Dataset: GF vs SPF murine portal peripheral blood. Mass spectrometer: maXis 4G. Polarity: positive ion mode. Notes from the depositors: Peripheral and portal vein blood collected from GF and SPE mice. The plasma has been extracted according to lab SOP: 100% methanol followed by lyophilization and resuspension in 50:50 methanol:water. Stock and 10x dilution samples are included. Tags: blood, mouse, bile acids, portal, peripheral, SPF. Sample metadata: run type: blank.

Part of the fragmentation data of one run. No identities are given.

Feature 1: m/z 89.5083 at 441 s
strong (>30%): 87.0054
medium (5-30%): 78.0005

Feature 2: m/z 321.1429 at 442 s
strong (>30%): 163.0759 177.1291 205.0161
medium (5-30%): 161.0986 204.9942 319.2212 160.9890 223.0246 121.0641 319.1458 179.0037 178.1294 164.0792 116.9622 273.8569 274.8496 177.0022 108.0765 226.8929 273.1458 308.0164 114.9538

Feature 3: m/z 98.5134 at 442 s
strong (>30%): 87.0051 96.0106
medium (5-30%): 78.0002 88.0059 82.9984 97.0110

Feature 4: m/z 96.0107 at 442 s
strong (>30%): 96.0136 92.9999 87.0052 85.0074 86.0066 77.9991
medium (5-30%): 93.0215 83.9947 79.9467

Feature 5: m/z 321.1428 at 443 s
strong (>30%): 163.0755 177.1280 205.0172
medium (5-30%): 160.9909 206.0196 164.0822 161.0986 274.8535 178.1330 179.0007 223.0211 159.9714 113.9604
weak (<5%): 214.0957 176.9856 245.0519 296.8893

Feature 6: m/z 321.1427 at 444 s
strong (>30%): 177.1288 163.0758 205.0166
medium (5-30%): 178.1308 161.0984 160.9887 179.0038 223.0250 164.0800 116.9623 158.9771 206.0222 121.0676 297.8730
weak (<5%): 206.9979 203.0069 176.9827 273.1505

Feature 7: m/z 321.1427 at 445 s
strong (>30%): 177.1294 163.0771 205.0173
medium (5-30%): 161.0958 223.0246 179.0011 178.1326 212.0725 160.9913 164.0795 206.0217 107.0688 133.0657
weak (<5%): 121.0632 116.9602

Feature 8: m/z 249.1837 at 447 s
strong (>30%): 249.1825
medium (5-30%): 164.9865 133.9706 164.9295 206.9581 240.1588
weak (<5%): 97.1035 226.1576 231.0814 159.0878 168.9453 197.0544 245.9629 165.9851 213.1414 225.1119 216.0992 243.0984 92.0310 172.9922 163.0354 217.8787

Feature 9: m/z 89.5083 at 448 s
strong (>30%): 87.0053
medium (5-30%): 78.0007

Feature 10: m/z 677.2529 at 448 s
strong (>30%): 677.2540 177.1283 205.0155 423.1443
medium (5-30%): 379.1183 675.2524 87.0464 160.9912 133.0840 115.9640 179.0022 380.1115 424.1515 80.0590 161.0620 264.1698 422.1548 674.4065 97.0645 184.9971 426.7757 263.1673

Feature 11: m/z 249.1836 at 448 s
strong (>30%): 249.1825
medium (5-30%): 190.9552 208.9690 209.9753 234.0860 166.9525 166.8263 156.9598 117.9393 214.9450 137.0601 115.9877 118.9660 113.0321 151.9811 178.1138 207.9575 230.0187 83.0528 126.9861 191.0228 237.0279

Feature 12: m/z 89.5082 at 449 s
strong (>30%): 87.0054
medium (5-30%): 78.0003

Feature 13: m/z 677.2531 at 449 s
strong (>30%): 177.1271 677.2530 423.1407 205.0168
medium (5-30%): 206.0189 425.1475 441.1520 207.0165 337.1136 610.0330 675.2431 178.9974 175.0291 461.1155 224.9523 160.9919 152.9824 379.1198 102.0703 475.0989 133.9744 502.1857

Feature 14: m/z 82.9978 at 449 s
strong (>30%): 78.0003 80.9287
medium (5-30%): 82.9982

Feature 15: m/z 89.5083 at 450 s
strong (>30%): 87.0054
medium (5-30%): 78.0007 86.0081

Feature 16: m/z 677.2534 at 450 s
strong (>30%): 677.2534 177.1279 205.0165
medium (5-30%): 423.1468 379.1183 160.9908 161.0993 223.0251 115.9606 675.2514 232.0249 133.1006 179.0004 146.0950 110.0707 124.0811 220.0380 333.9964 424.1469 206.0223 243.0678 327.0547

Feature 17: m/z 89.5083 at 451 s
strong (>30%): 87.0054
medium (5-30%): 78.0002 86.0074

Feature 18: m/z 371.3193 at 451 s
strong (>30%): 268.2625
medium (5-30%): 269.2691 129.0562 147.0664 369.2951 258.0214 254.8906 218.8763 265.2325 90.9081 181.1241
weak (<5%): 259.1912 317.8921 347.1491 339.4077 320.0026 273.1385 331.7171

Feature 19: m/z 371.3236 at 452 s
strong (>30%): 268.2643 129.0556
medium (5-30%): 147.0658 269.2667 254.8886 369.2980 371.3268 101.0606 130.0604 172.8576 163.0748 268.2307 114.9544 329.6830 146.9737 102.0677 309.9144 199.0279 329.1338 81.0725 83.0857 192.9813

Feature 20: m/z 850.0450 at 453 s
strong (>30%): 807.9993
medium (5-30%): 850.0478 431.9653 187.0073 166.9820 240.0789 622.5745 311.1616 590.0869 732.7898 808.9972 232.9198 599.5579 679.8145 680.6426 234.0241 152.9775 846.4805 115.9619 218.9396 368.9781 543.9692

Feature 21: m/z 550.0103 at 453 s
strong (>30%): 526.9927 115.9621 133.9724
medium (5-30%): 527.4960 536.9938 229.9231 527.9931 431.5022 452.9305 321.9364 508.9775 335.2195 113.9653 151.9808 131.9827 248.9206 523.0875 166.9456 449.4357 116.9635 167.9449 472.7722

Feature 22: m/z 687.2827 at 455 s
strong (>30%): 379.1204 687.2866 641.2698 171.1388 205.0172 423.1506 133.0875 642.2786 177.1225 380.1275 155.1046
medium (5-30%): 97.0667 377.1241 555.8721 308.9766 392.1249 559.9856 133.9708 115.9625 582.9935 345.0920 640.0757

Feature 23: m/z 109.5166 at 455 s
strong (>30%): 87.0053 96.0106
medium (5-30%): 78.0000 99.0144 105.0157 86.0079
weak (<5%): 95.0133 82.9980

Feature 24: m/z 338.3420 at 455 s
strong (>30%): 338.3427
medium (5-30%): 177.1319 321.3124 205.0119 290.8767 97.1030 163.0792 292.8796 319.2993 286.8822 296.9074 319.2280 322.9590 192.9808 298.1318 231.9527 318.1353 314.8755 121.1028 123.0876 169.0911 196.0374

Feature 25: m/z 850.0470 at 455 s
strong (>30%): 808.0009
medium (5-30%): 808.9916 228.9090 808.0524 346.4232 535.7189 374.8876 443.7721 693.0085 99.0839 548.2537 710.0447 218.9941 95.0890 221.9614 404.6961 169.0867 239.0277 194.0961 183.9833 320.8337 543.9560

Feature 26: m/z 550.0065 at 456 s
strong (>30%): 526.9956 115.9604 527.4969 133.9701
medium (5-30%): 116.9735 185.9480 171.1385 536.9852 89.0605 481.9098 246.9169 95.0119 197.0456 205.1071 447.0988 207.9753 448.7581 235.0605 273.9901 320.9165 508.9742 542.2852

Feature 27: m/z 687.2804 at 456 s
strong (>30%): 177.1272 379.1213 641.2762 171.1366 642.2750 687.2801 205.0127 684.4793 380.1326
medium (5-30%): 413.9533 568.7655 369.0872 481.5283 332.8127 233.2021 557.7493 560.4341 584.3272 423.1604 423.7802 151.0062 537.5444

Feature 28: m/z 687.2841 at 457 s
strong (>30%): 379.1214 641.2843 177.1295
medium (5-30%): 205.0144 116.9637 175.1004 687.2862 380.1286 344.9333 160.9906 642.2822 116.0262 442.4169 639.0784 275.1088 643.2640 458.9477 398.7758 104.0394 593.7145 273.1660 80.0573

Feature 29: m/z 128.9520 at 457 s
strong (>30%): 118.9669 114.0403 87.0481 117.0185 128.9481 109.0510 118.0329 118.9062 83.0498 116.9659 80.9320
medium (5-30%): 115.9535 88.9083 82.0637 124.9294 78.9954 97.9395 117.9670 118.9433 112.9565 111.0831 113.9621

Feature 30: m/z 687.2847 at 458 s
strong (>30%): 379.1209 641.2805 687.2853 115.9603
medium (5-30%): 89.0593 179.0031 177.1302 595.0397 205.0107 217.0089 534.4882 124.0811 220.0840 113.9650 251.7678 437.1252 239.1149 504.2661 637.4023 152.9781 363.0018 222.9100

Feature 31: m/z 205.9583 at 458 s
strong (>30%): 164.9853 116.9665 143.9955
medium (5-30%): 205.9563 84.9596 184.9649 125.9874 138.0347 189.0845 160.9935 167.0816 150.9766 193.0860 184.0851 177.9587 115.0244 177.0911 111.0472 150.0256 81.0690 123.1169 166.9440

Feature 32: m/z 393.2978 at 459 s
strong (>30%): 393.2973
medium (5-30%): 177.1276 379.3241 391.2288 328.3472 329.1794 154.0561 321.1819 309.1422 295.1240 311.0383 347.2052 307.8883 327.9529 353.2791 371.1801 207.9097 309.1847 361.1323 168.0427 307.1183 359.4183

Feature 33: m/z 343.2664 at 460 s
strong (>30%): 325.2558 77.0066 326.2619 163.0762
medium (5-30%): 343.2659 205.0154 321.1410 95.0921 116.9652 273.1867 83.0873 278.9772 177.1287 341.2534 240.2328 123.1139 95.0177 97.1018 159.0869 178.9975 282.2686 184.9913

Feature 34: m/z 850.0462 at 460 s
strong (>30%): 807.9977
medium (5-30%): 809.0115 850.0527 543.9598 248.9195 642.0442 529.1213 810.0072 626.2993 130.9826 274.8394 155.1124 725.7435 139.0804 311.9459 424.8705 501.0339 675.9622 131.0710 365.1310 609.1034 267.0678

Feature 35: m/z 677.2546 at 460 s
strong (>30%): 677.2466 177.1284 205.0174 160.9916 423.1470 97.0661 179.0023
medium (5-30%): 675.5005 675.2499 548.3041 277.0739 629.0325 406.9922 158.9778 535.9174 628.2579 529.8972 411.3261 411.7185 566.2430 636.3759 252.1933

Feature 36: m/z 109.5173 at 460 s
strong (>30%): 87.0054 96.0106
medium (5-30%): 78.0001 86.0078 99.0148
weak (<5%): 105.0160 82.9981

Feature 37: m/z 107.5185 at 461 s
strong (>30%): 93.0216 96.0107 86.0079 87.0062 95.0124
medium (5-30%): 84.0158 77.0023 104.0189 82.9826 97.9529 78.0105 97.0286 98.0141 94.0248 94.9960 75.0107 102.0242 99.0138 105.9578 79.9392 90.9049 97.9918

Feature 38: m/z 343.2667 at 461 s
strong (>30%): 325.2556 343.2643
medium (5-30%): 77.0058 163.0756 326.2558 177.1281 205.0155 81.0714 240.2341 116.9671 95.0154 83.0853 217.0726
weak (<5%): 321.1348 226.8934 299.9942 109.1007 95.0875 328.0640 333.1752 341.3529 165.1263

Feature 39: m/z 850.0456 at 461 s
strong (>30%): 808.0017
medium (5-30%): 169.0928 671.3196 225.9280 675.9755 133.9690 809.0010 560.8284 269.9339 455.0138 835.1757 507.3567 563.9702 372.9082 251.0276 451.1692 544.8643 190.8757 451.9532 156.9542 270.9201 524.2796

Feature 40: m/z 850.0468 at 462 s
strong (>30%): 808.0007
medium (5-30%): 850.0588 809.0114 97.0644 549.4210 810.9949 323.1351 317.9394 238.9368 422.7455 499.0136 129.0348 706.4893 544.0758 388.8547 622.0462 670.4048 783.9351 246.8756 619.7110 675.9849 807.9447

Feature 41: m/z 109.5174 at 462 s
strong (>30%): 87.0054 96.0106
medium (5-30%): 78.0002 99.0141 86.0078 105.0161 82.9980
weak (<5%): 95.0127

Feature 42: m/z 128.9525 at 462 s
strong (>30%): 87.0047 128.9510 96.0111 118.9682 113.9625
medium (5-30%): 120.0323 117.0400 103.0401 101.0760 111.9684 120.9668 94.0149 96.9981 106.0115 90.9617 116.9731 84.0501 86.0086 101.9279 108.0180 106.9642 88.9102

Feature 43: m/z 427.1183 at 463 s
strong (>30%): 427.1186
medium (5-30%): 121.0308 334.0804 312.9558 425.2879 122.0326 166.9898 393.9737 387.1499 135.0895 409.1097 377.8790 164.9837 179.0541 326.8998 333.0795 123.0240 158.9802 389.0075 347.2870 187.0993 271.0033

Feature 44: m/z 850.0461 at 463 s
strong (>30%): 807.9973 850.0529
medium (5-30%): 809.0080 675.9918 184.9950 408.4270 666.1755 168.9749 645.2180 732.9750 183.1023 239.1168 119.9533 245.0614 601.1843 603.5076 639.7017 301.0054 299.9292 497.0322 546.5908 647.2465

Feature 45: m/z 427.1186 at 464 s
strong (>30%): 427.1211 425.2844 121.0304
medium (5-30%): 333.0753 342.8943 367.1593 409.1315 305.0850 410.1163 138.1398 169.9449 193.1260 385.1476 425.4016 216.0231 272.8010 142.0779 405.8647 133.0895 208.9878 127.0533 295.1503

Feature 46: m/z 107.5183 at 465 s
strong (>30%): 86.0076 95.0130 96.0111 93.0223 84.0154
medium (5-30%): 77.9966 87.0049 105.0405 75.0111 90.9042 82.9987 87.0422 82.9805 99.9499 104.0164
weak (<5%): 79.9409 97.9975

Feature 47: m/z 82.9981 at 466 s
strong (>30%): 77.9995 83.0000
medium (5-30%): 78.9995

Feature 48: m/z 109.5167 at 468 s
strong (>30%): 87.0053 96.0107
medium (5-30%): 78.0002 105.0153 86.0080 99.0147
weak (<5%): 95.0127

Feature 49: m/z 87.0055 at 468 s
strong (>30%): 87.0055
medium (5-30%): 78.0000 82.9973
weak (<5%): 77.0015 75.0109 84.0181 79.0006 77.9422

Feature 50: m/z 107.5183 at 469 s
strong (>30%): 86.0073 93.0211 87.0048 95.0131
medium (5-30%): 96.0098 90.9040 99.0145 82.0019 106.0108 84.0144 75.0117 82.9809 105.0144 82.9995 77.0027

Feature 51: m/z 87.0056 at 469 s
strong (>30%): 87.0055
medium (5-30%): 84.0165 77.9992
weak (<5%): 83.0007 75.0105 77.0022 81.9378 82.9807 80.0124 79.9420

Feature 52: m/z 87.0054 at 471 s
strong (>30%): 87.0063
medium (5-30%): 84.0153 78.9979

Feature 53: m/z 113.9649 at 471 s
strong (>30%): 113.9648 90.9491
medium (5-30%): 91.0021 81.9961 108.9591
weak (<5%): 92.0009 100.9463 97.9695 100.0076 99.0058 93.0026 82.9956 101.0056

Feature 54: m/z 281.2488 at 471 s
strong (>30%): 281.2476 121.1027 95.0864
medium (5-30%): 149.1315 169.1598 81.0723 235.1377 111.0808 265.2514 155.1465 263.2323 127.1117 235.0313 179.1799 240.9983 173.9941 203.9886 201.1541 84.9654 213.0383 93.0693 85.1048

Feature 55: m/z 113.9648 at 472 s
strong (>30%): 113.9647
medium (5-30%): 90.9496 91.0039
weak (<5%): 100.9452 108.9580 92.0006 100.0083 81.9971 97.9711 101.0076 102.0101 94.0120 89.9408 90.0022 111.9688 85.9968 107.9502

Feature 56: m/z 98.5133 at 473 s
strong (>30%): 87.0052 96.0105
medium (5-30%): 77.9997 97.0110 86.0077
weak (<5%): 88.0055

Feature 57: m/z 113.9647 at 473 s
strong (>30%): 113.9647 90.9481
medium (5-30%): 91.0020 100.9449 92.0013 108.9581
weak (<5%): 100.0087 91.9506 103.0094 83.0622 81.9965 83.0018 99.0098 95.0901

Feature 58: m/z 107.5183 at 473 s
strong (>30%): 87.0050 95.0130 96.0106 86.0079 93.0227 84.0166 77.0021
medium (5-30%): 98.0177 77.9947 88.9538 88.0054 80.9406 102.0251 82.0021 82.9960 78.0177 105.0150 100.9630 90.9012
weak (<5%): 96.1136

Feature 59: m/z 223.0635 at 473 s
strong (>30%): 141.9601 159.9698 182.9530 97.9688
medium (5-30%): 207.0348 113.9638 209.0118 182.9857 131.9749 223.0634 177.9804 142.9785 200.9677 90.9467 164.9841 111.9815 149.0994 148.9790
weak (<5%): 143.9612 195.0231 139.9247

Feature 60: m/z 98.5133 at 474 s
strong (>30%): 87.0054 96.0106
medium (5-30%): 78.0000 97.0102 88.0065
weak (<5%): 82.9975

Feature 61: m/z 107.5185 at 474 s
strong (>30%): 87.0050 86.0081 96.0102 95.0127 93.0216
medium (5-30%): 77.0024 104.0176 80.9342 75.0150 104.9347 97.9540 84.0131 88.9505 102.0273 84.9102
weak (<5%): 82.0688 89.9435 98.9462

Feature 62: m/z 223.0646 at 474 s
strong (>30%): 159.9711 141.9606 97.9699
medium (5-30%): 182.9513 182.9886 200.9722 113.9644 223.0619 134.9299 139.9657 184.9523 157.9756 177.9848 164.9858 204.9708 207.0367 181.1382 209.0108
weak (<5%): 161.0126 120.9156 177.1605 190.9930

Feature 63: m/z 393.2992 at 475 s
strong (>30%): 393.2980
medium (5-30%): 347.1913 329.1819 365.2024 327.1644 352.2000 137.9837 228.0112 379.3015 175.0512 378.3569 347.0610 172.8621 83.0889 218.8863 374.1473 338.0871 128.9656 207.0630 356.0905 317.6547 348.2019
